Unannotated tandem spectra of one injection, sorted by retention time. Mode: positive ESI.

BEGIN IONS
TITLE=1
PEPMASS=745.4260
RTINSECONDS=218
232.0739 1
265.1450 1
267.1584 1
307.1566 1
353.1215 1
371.0935 1
429.1561 2
431.1279 1
431.1776 2
438.2536 1
501.2154 7
502.2159 3
503.2255 1
742.3959 1
743.4001 1
745.4252 100
END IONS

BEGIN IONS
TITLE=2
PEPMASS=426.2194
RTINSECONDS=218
119.0877 3
148.0621 2
148.0814 2
180.0784 2
181.0560 2
232.0764 4
233.0736 1
255.0848 1
256.1253 2
273.0427 2
303.1750 2
321.1189 2
351.1609 1
423.2070 2
423.7162 3
424.2239 2
426.2182 100
END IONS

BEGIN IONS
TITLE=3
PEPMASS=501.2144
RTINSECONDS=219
89.0602 6
123.0863 2
133.0901 4
135.0845 2
165.0571 2
177.1113 4
233.0791 3
259.0960 4
261.1145 9
262.1175 2
263.1300 2
265.1436 3
275.0909 3
291.1227 4
359.1707 2
377.1886 3
465.2523 70
465.7535 38
466.2570 13
499.2051 5
499.2720 3
501.2141 100
END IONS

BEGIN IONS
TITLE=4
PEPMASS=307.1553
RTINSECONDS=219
107.0527 4
126.0899 6
138.0928 19
150.0590 7
160.9948 4
166.0868 13
168.0531 5
180.1048 7
231.0932 4
289.1417 10
305.1380 12
307.1544 100
END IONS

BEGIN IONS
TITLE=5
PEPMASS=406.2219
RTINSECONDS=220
89.0610 4
131.0721 1
133.0881 1
145.0207 2
174.0795 1
177.1138 1
180.1049 1
183.0779 1
190.0517 1
199.0946 1
233.0697 1
234.0707 1
277.0986 3
290.1754 1
290.2036 1
389.1998 1
391.2120 1
403.2125 2
403.7105 3
404.2145 2
404.7075 1
406.2209 100
END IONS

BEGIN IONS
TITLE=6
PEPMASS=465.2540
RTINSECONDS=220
89.0607 2
151.1138 1
156.0776 1
189.0460 1
220.0304 1
225.1474 1
233.0755 2
263.0805 1
349.1859 1
361.1909 1
393.2077 2
409.2166 1
419.2248 1
437.2431 1
440.2325 2
440.7306 1
449.2484 1
462.1479 1
462.2445 10
462.7476 8
463.2459 3
465.2538 100
END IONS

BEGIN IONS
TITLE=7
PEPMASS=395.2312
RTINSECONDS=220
73.0297 11
89.0617 100
90.0641 11
133.0880 90
177.1130 41
187.0847 11
223.1343 12
329.0811 15
393.1969 38
END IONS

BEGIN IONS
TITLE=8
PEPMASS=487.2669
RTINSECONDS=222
133.0876 1
145.0202 1
189.0448 1
225.1479 1
233.0761 1
261.1372 1
277.1027 1
283.1556 2
305.1622 1
349.1867 1
393.2146 2
405.2105 1
437.2407 2
449.2346 1
462.2435 1
462.7486 1
481.2671 1
484.2584 10
484.7591 7
485.2606 2
485.7636 1
487.2667 100
END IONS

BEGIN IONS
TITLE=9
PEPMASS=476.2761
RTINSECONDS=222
89.0609 73
133.0673 13
133.0876 74
145.0888 16
177.1150 33
217.1069 26
233.0811 12
261.1346 37
305.1619 51
306.1620 13
317.1633 29
349.1872 84
350.1893 14
361.1884 31
393.2138 100
394.2166 26
405.2122 53
406.2120 19
437.2408 99
438.2469 26
449.2432 90
450.2418 16
END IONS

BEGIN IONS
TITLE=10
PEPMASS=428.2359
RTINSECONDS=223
89.0609 3
111.0416 1
133.0873 1
136.0633 1
144.0775 1
145.0182 1
174.0729 1
189.0453 1
207.0593 1
219.1011 1
232.0743 5
233.0786 2
251.0815 2
287.1493 1
293.1478 1
321.1327 1
359.1906 1
403.7128 1
425.2292 3
425.7285 3
426.2219 2
428.2349 100
END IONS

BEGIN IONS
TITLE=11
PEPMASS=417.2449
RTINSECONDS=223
87.0452 17
89.0606 65
108.0800 13
126.0954 14
133.0880 35
134.0915 9
149.0638 10
166.0913 9
168.1038 64
177.1167 26
180.1032 9
181.0527 10
193.1017 11
194.1075 60
221.1406 11
233.0828 63
249.1628 63
250.1634 13
277.1597 24
294.1578 20
295.1677 100
374.2423 9
END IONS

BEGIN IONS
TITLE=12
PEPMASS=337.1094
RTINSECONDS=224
83.0864 6
95.0674 5
103.0566 9
107.0512 7
121.0694 8
126.0917 5
130.0669 37
131.0695 8
136.0774 45
147.0709 5
160.9928 24
164.0720 100
176.0726 33
179.0052 15
182.0838 18
197.0173 16
210.1147 6
267.0492 4
335.1455 7
335.1871 20
337.1093 34
END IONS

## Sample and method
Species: Homo sapiens
MS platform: maXis
Study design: Pregnant participants took a probiotic supplement intended to promote a vaginal microbiome associated with lower risk of spontaneous preterm birth. Vaginal swabs, rectal swabs and urine were collected before and after supplementation and profiled by untargeted LC-MS/MS.
Method: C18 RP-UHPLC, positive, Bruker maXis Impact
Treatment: after probiotic supplement
Material: rectal swab
Clinical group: pregnant
Project: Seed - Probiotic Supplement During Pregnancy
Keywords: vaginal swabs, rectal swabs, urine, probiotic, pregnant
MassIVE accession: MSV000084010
